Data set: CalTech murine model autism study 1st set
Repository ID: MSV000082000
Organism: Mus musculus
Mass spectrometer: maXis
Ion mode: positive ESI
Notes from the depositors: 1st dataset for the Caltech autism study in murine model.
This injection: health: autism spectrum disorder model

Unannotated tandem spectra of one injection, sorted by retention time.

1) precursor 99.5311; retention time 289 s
strong (>30%): 87.0042 95.0078 96.0088
medium (5-30%): 88.0219 90.9453

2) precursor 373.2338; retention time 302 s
strong (>30%): 373.2341
medium (5-30%): 83.0228 123.0409 145.0211 244.9840 253.0758 256.2646 288.9586 294.2365 299.2526 304.0273 306.1856 315.0739 323.0719 324.0808 331.1508 332.3033 332.9950 355.2127 371.1594 371.2642
weak (<5%): 327.0115

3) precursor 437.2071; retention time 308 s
strong (>30%): 307.1378 437.2081
medium (5-30%): 195.0093 240.9996 251.0751 253.0772 271.0871 272.0926 279.1061 297.0636 298.1432 301.1358 307.8241 315.0739 320.0872 324.2909 353.1273 409.1883 410.1602 418.2382 427.0717 434.3126

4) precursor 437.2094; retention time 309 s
strong (>30%): 307.1393 437.2065
medium (5-30%): 135.1184 149.0224 195.0060 235.0648 241.0018 251.0724 253.0733 261.0408 270.1252 271.0850 279.0508 297.0652 315.0789 316.1421 335.1219 337.2733 339.2823 353.1272 389.0155 409.1780

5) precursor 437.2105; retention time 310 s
strong (>30%): 307.1385 437.2122
medium (5-30%): 97.0632 147.0101 182.9489 241.0047 244.9275 251.0699 261.0474 266.2608 269.9525 271.0840 273.1207 279.0628 297.0532 297.0842 301.1387 316.0948 337.2751 363.0927 371.1411 435.3220

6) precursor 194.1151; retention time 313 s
strong (>30%): 95.0844 135.0432 167.0225
medium (5-30%): 107.0586 109.0984 130.9985 169.9583

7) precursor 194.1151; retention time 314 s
strong (>30%): 194.1169
medium (5-30%): 84.9593 119.9547 126.0585 135.0414 153.0787 167.0232 173.0475 174.8973 176.0632 186.0242 188.9687
weak (<5%): 190.9646

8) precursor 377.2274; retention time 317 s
strong (>30%): 301.1412 377.2258
medium (5-30%): 101.0713 149.1289 167.0236 179.0042 240.8734 240.9058 257.1066 287.0786 289.1159 307.1543 309.6646 312.0365 323.1856 326.6581 339.2198 340.1481 344.6714 354.6917 375.2433
weak (<5%): 117.1458

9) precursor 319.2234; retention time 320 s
strong (>30%): 319.2245
medium (5-30%): 83.0848 112.0303 123.1136 126.9805 172.9397 185.0388 190.9536 195.0110 208.1776 211.9371 236.9925 251.0406 253.0640 256.1497 259.0915 259.9931 262.1599 279.0578 297.0775 303.1764 307.0417

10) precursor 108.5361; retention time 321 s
strong (>30%): 86.0073 87.0041 95.0123

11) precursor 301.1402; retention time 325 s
strong (>30%): 291.1700 301.1379
medium (5-30%): 88.0402 95.0846 105.1109 112.9938 136.9305 150.9635 154.9410 162.9503 172.9515 180.9435 184.0766 192.9639 228.9751 240.0954 281.8252 282.1711 285.8909 297.9889 299.1078 299.2556

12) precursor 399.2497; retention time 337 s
strong (>30%): 399.2520
medium (5-30%): 85.0301 95.0529 128.0590 131.0022 190.0404 199.1174 235.1157 256.0021 261.2195 322.2496 341.2068 347.2382 347.7380 376.2454 397.1533
weak (<5%): 165.1255 209.0858 221.0615 247.2344 274.2614 349.2337

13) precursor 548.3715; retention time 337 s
strong (>30%): 372.2469 372.7457 487.2766 546.3536
medium (5-30%): 104.1093 160.0612 184.0730 189.0500 196.1070 317.1815 335.1846 335.2048 336.2503 341.3079 353.7727 367.3219 372.2083 374.2362 399.7524 461.2620 488.2827 506.3420

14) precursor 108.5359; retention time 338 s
strong (>30%): 98.5113
medium (5-30%): 87.0032 97.5141

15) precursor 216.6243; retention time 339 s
strong (>30%): 196.1109 205.1175
medium (5-30%): 91.0544 95.0842 100.9907 105.0725 107.0256 111.0815 112.9878 131.0005 149.0089 151.0089 167.0235 171.0874 185.0277 193.1564 197.1265 204.0483
weak (<5%): 112.0270 168.0743

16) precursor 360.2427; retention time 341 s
strong (>30%): 360.2413
medium (5-30%): 93.0747 100.9938 131.0009 149.0107 205.1254 311.1850 317.1779 329.2021 335.1934 336.1926 358.2097 358.7329
weak (<5%): 145.0970 171.0840 223.0473 230.1447 240.1236 271.1421 320.3576 337.1906 358.2773

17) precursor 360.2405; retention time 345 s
strong (>30%): 360.2413
medium (5-30%): 95.0842 112.0294 112.9918 131.0006 177.1620 179.0304 187.1520 223.0505 248.2476 249.0137 293.2236 296.1646 315.1662 315.2141 316.1589 327.2819 329.1925 335.1861 358.2621
weak (<5%): 119.0151 297.1321

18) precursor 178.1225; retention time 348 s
strong (>30%): 178.1235
medium (5-30%): 101.0027 119.0497 133.9883 135.1081 136.0670 160.0747 176.0974

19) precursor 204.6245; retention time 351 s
strong (>30%): 131.0005 149.0114 167.0218 193.1171
medium (5-30%): 81.0704 109.1020 111.1146 112.9913 133.0061 135.1137 137.1304 165.1061 180.9868 184.2217 193.0676 202.1201
weak (<5%): 85.1017 127.1115 132.0448 150.0219 169.0304 184.2019

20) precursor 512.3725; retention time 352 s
strong (>30%): 348.2418 348.7437
medium (5-30%): 112.0287 230.1353 293.1790 311.1903 329.1990 349.2470 385.2188 512.3734
weak (<5%): 367.2148

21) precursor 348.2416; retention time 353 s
strong (>30%): 311.1881 348.2428
medium (5-30%): 131.0013 149.0111 193.1201 219.2092 223.0463 237.2234 311.2547 329.1987 329.2712
weak (<5%): 112.0262 121.0294 167.0232 189.1701 197.0871 239.2316 255.2379 278.1145 293.1792 343.2055 346.2568

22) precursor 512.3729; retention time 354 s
strong (>30%): 348.2428
medium (5-30%): 112.0300 149.0134 230.1366 311.1885 312.1921 329.2036 348.7425 510.3926 512.3721
weak (<5%): 293.1794 349.2393 385.2245

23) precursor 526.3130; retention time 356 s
strong (>30%): 341.3041 526.3170
medium (5-30%): 88.0394 106.0502 155.0109 173.0216 184.0728 260.0515 267.2656 342.3065 354.2993 421.2720 422.2747 508.3022 524.3711

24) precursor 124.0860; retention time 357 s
strong (>30%): 124.0860
medium (5-30%): 99.5270

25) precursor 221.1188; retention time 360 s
strong (>30%): 221.1202
medium (5-30%): 119.0827 130.9977 149.0093 153.0770 166.0857 167.0205 175.0933 202.1034
weak (<5%): 79.0506 82.0699 84.9600 141.9590 143.0879 145.0965 154.9992 159.0523 163.0369 184.0967 185.0300 200.1513 215.0541

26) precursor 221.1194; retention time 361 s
strong (>30%): 221.1202
medium (5-30%): 95.0868 109.1046 118.0701 128.9834 130.9848 131.0011 146.0644 149.0124 150.0614 167.0219 175.0773 177.9903 178.0911 178.1212 184.0985 185.1283 187.1144 189.1357 191.0198 212.1100
weak (<5%): 154.9704

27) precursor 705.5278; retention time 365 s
strong (>30%): 184.0728 351.2499 377.2656
medium (5-30%): 185.0760 352.2529 378.2685 703.5724

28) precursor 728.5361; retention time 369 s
strong (>30%): 377.2657
medium (5-30%): 374.2577 374.7600 378.2692 551.3975 551.8972
weak (<5%): 243.1427 552.3983

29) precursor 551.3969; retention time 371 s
strong (>30%): 374.2570 374.7593
medium (5-30%): 131.0014 149.0116 206.1250 243.1440 319.1942 337.2022 375.2590 551.3959
weak (<5%): 81.0710 112.0273 375.7599

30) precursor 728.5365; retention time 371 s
strong (>30%): 377.2651
medium (5-30%): 184.0703 374.2569 374.7590 378.2691 551.3947 551.8984

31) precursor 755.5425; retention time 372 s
strong (>30%): 401.2652
medium (5-30%): 184.0736 377.2664 386.2572 386.7610 398.2589 398.7586 402.2693 575.3959 575.8984
weak (<5%): 378.2690 576.4018

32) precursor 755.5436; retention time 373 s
strong (>30%): 401.2655
medium (5-30%): 184.0721 377.2651 378.2690 386.2577 398.2589 398.7610 402.2691 575.3964 575.8974
weak (<5%): 221.1194

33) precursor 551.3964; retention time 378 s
strong (>30%): 374.2574 374.7598
medium (5-30%): 197.1199 206.1231 243.1415 319.1924 337.2043 375.2610 551.3951
weak (<5%): 131.0000 338.2084 355.2137

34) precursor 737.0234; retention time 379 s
strong (>30%): 335.1665 377.2646 378.2690 379.2719 382.2446
medium (5-30%): 184.0730 245.2245 263.2347 333.1533 336.1689 380.2766 382.7482 383.2450 386.2601 386.7619 409.2017 559.3843 559.8874 560.3837 563.3970 733.5178 734.5690

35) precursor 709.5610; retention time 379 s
strong (>30%): 184.0726 263.2365 337.2742 355.2842
medium (5-30%): 81.0687 97.1025 109.0999 121.0989 149.1334 165.1626 175.1446 185.0779 245.2281 246.2255 264.2385 351.6714 352.1730 356.2848 706.5402 706.6108 707.4868 707.5396

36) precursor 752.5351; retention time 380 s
strong (>30%): 221.1207 398.2584 398.7605 401.2660 575.3957 575.9017
medium (5-30%): 184.0754 222.1225 263.2336 337.2042 367.1928 374.2572 374.7592 377.2640 399.2628 399.7697 402.2706 551.8956 576.4066 576.9027 577.4012 733.5157

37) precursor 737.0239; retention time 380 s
strong (>30%): 335.1671 377.2658 378.2679 379.2712
medium (5-30%): 184.0715 263.2357 337.2724 353.1748 380.2703 382.2444 382.7467 383.2464 383.7499 386.2551 386.7595 409.2018 410.2061 559.3831 559.8854 560.3874 563.3956 734.5643

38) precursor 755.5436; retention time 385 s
strong (>30%): 377.2656 401.2654
medium (5-30%): 184.0732 374.2576 378.2738 398.2605 402.2692 403.2717
weak (<5%): 399.2661 399.7722 575.3898 576.4021 576.9148

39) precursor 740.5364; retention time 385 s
strong (>30%): 184.0735 335.1653 374.2563 386.2574 386.7589 409.2030 563.3963 563.8996
medium (5-30%): 209.1170 243.1446 263.2364 336.1680 337.2064 337.2764 374.7550 382.2440 382.7473 383.2466 384.2433 551.3958 560.3833 560.8947

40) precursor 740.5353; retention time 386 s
strong (>30%): 335.1670 374.2555 383.2491 386.2590 386.7563 409.2044 563.3981 563.8943
medium (5-30%): 184.0698 245.2241 263.2384 337.2042 353.1791 382.2463 382.7477 410.2081 551.3911 559.8846 560.3796 560.8870 561.3811 564.3979

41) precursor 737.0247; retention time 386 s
strong (>30%): 184.0731 335.1682 377.2659 378.2678 379.2728 382.2441
medium (5-30%): 263.2373 264.2399 333.1538 336.1684 374.2563 380.2709 382.7440 383.2506 386.2608 386.7589 409.1997 559.3846 559.8872 560.3884 563.3990 734.5687

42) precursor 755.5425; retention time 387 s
strong (>30%): 184.0725 399.2660 401.2654
medium (5-30%): 131.0035 222.1266 337.2041 337.2735 374.2573 377.2661 378.2701 399.7664 400.2680 402.2718 576.4044 576.9088 577.4180 577.9138
weak (<5%): 339.2161 374.7658 398.2612

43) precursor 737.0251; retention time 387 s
strong (>30%): 335.1675 377.2654 378.2683 379.2722
medium (5-30%): 184.0727 263.2352 333.1508 336.1741 337.2745 380.2704 382.2443 382.7414 383.2459 386.2588 409.2023 410.2118 559.3838 559.8799 560.3849 560.8845 563.3980 734.5721

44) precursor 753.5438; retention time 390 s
strong (>30%): 374.2568 399.2667 399.7691 401.2660 576.4050 576.9047
medium (5-30%): 131.0010 149.0124 184.0716 222.1273 337.2017 369.2031 374.7610 377.2623 400.2685 400.7644 551.3939 551.8995 577.4078 577.9133 733.5013 734.5182

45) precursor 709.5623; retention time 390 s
strong (>30%): 184.0719 263.2354 337.2730
medium (5-30%): 123.1166 179.1801 245.2239 246.2248 264.2390 338.2769 355.2849 691.5475 706.5431 707.5452
weak (<5%): 124.9995 137.1310 155.1428 185.0777 353.2038 377.2614 706.4736

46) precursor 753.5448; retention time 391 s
strong (>30%): 374.2555 399.2661 399.7660 401.2625 576.4050 576.9062
medium (5-30%): 131.0000 135.1177 184.0729 222.1286 337.2023 369.2120 374.7584 375.2584 377.2676 397.2428 400.2680 402.2702 551.4005 551.9025 577.4130 733.5101

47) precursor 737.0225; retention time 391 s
strong (>30%): 184.0735 335.1672 377.2664 378.2700 379.2718
medium (5-30%): 245.2233 263.2368 264.2391 333.1647 337.2738 380.2703 382.2453 382.7466 383.2484 409.2038 558.8804 559.3478 559.3811 559.8912 560.3810 733.5513 734.5645

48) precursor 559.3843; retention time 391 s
strong (>30%): 263.2322 335.1649 337.2737 382.2467 409.2022
medium (5-30%): 97.0995 161.1330 175.1452 209.1196 218.1324 283.1054 334.1610 336.1617 338.2925 353.1822 355.2857 381.7461 382.7457 383.2500 383.7493 408.1989 411.2011

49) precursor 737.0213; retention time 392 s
strong (>30%): 184.0735 335.1664 377.2655 378.2706 379.2714
medium (5-30%): 185.0733 245.2255 263.2335 333.1422 353.1762 382.2432 382.7377 383.2472 409.2021 410.2026 558.8873 559.3826 559.8864 560.3930 560.8951 733.5497 734.5707

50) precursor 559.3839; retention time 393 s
strong (>30%): 335.1653 382.2443 409.2016
medium (5-30%): 81.0698 121.0939 123.1190 191.1773 243.2051 245.2288 263.2428 333.1458 333.1715 333.6729 336.1654 337.2707 356.2917 367.1937 381.7498 382.7501 383.2449 383.7462 557.2752

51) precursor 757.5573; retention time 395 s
strong (>30%): 184.0730
medium (5-30%): 185.0757 377.2635 378.2628 403.2798 478.3365 576.9066
weak (<5%): 401.2682 404.2895

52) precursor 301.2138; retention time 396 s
strong (>30%): 301.2148
medium (5-30%): 99.0824 126.0275 130.9990 149.1321 151.1060 152.0627 203.8717 221.1552 222.1452 240.2308 263.2294 283.2616 284.2630 298.6948 299.1641 299.2401

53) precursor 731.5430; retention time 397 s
strong (>30%): 184.0720 377.2639
medium (5-30%): 185.0728 331.2107 378.2684 564.9106
weak (<5%): 124.9997 399.7634

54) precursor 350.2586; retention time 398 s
strong (>30%): 350.2568
medium (5-30%): 81.0698 112.0275 130.9998 149.0102 223.0456 295.1957 313.2043 331.2119 331.2834 332.2179
weak (<5%): 93.0239 95.0803 114.0225 123.0324 167.0212 209.1732 231.1342 232.1433 296.0116 313.2829 343.7851

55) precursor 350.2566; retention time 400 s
strong (>30%): 350.2593
medium (5-30%): 85.1064 86.0963 90.0134 112.0287 121.0350 123.1146 128.9745 131.0004 183.1036 223.0280 223.0515 239.2378 264.2646 286.1837 303.1902 313.2026 313.2802 326.1863 331.2163
weak (<5%): 149.1290 179.0319

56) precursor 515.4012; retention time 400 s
strong (>30%): 350.2561 350.7619
medium (5-30%): 112.0258 131.0055 142.0220 147.1065 173.0181 203.1313 231.1450 232.1486 313.2076 331.2117 337.2024 340.2178 341.3007 343.3126 350.3341 351.2566 352.2762 370.7704 387.2613 404.2010

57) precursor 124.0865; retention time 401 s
strong (>30%): 124.0880
medium (5-30%): 81.0706 90.0252 90.9455 114.9636 115.9604

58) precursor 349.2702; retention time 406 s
strong (>30%): 239.0805 327.1628 349.2698
medium (5-30%): 149.0123 164.9967 223.0508 231.1471 237.0654 251.0818 294.1440 305.1189 309.1463 313.2077 313.2714 314.2810 325.1710 328.1613 332.2216 332.2916 337.1435 347.2601 347.7023

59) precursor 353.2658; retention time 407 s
strong (>30%): 353.2642
medium (5-30%): 239.0794 351.2065
weak (<5%): 112.0307 144.8673 217.0613 224.1039 238.0735 240.0873 241.0855 241.1417 248.0686 251.0859 264.1044 294.1319 331.2136 331.3012 334.1076 335.2220 337.2761 350.7593 351.2596

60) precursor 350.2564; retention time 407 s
strong (>30%): 239.0807 331.2142 350.2565
medium (5-30%): 81.0711 99.0223 112.0290 131.0041 180.0798 193.8524 204.0785 231.1430 239.2348 240.0844 252.0925 253.0926 285.1020 313.1951 313.2700 322.1763 325.1388 327.1583 332.2178

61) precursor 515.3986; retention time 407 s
strong (>30%): 350.2576 350.7585 515.3975
medium (5-30%): 223.0461 231.1422 240.1474 313.2049 331.2167 351.2604 387.2415 405.2478
weak (<5%): 131.0017 239.2336 295.1877 341.3114 350.6564 352.2511 352.7567 359.2629

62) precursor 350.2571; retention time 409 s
strong (>30%): 350.2562
medium (5-30%): 95.0846 112.0277 149.0094 167.0238 223.0472 231.1434 239.0799 239.2376 295.2002 313.2060 313.2744 331.2152 331.2810
weak (<5%): 81.0675 132.0015 180.0816 238.0739 251.0919 252.0852 294.1341 316.1057

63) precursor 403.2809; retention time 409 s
strong (>30%): 403.2803
medium (5-30%): 236.1377 237.1411 313.2478 350.2567 350.7588 401.2835 401.3578
weak (<5%): 83.0826 121.1012 145.0625 245.1515 246.1508 255.1560 255.2207 298.2576 334.2488 341.1775 349.2461 352.2564 360.2413 384.2442
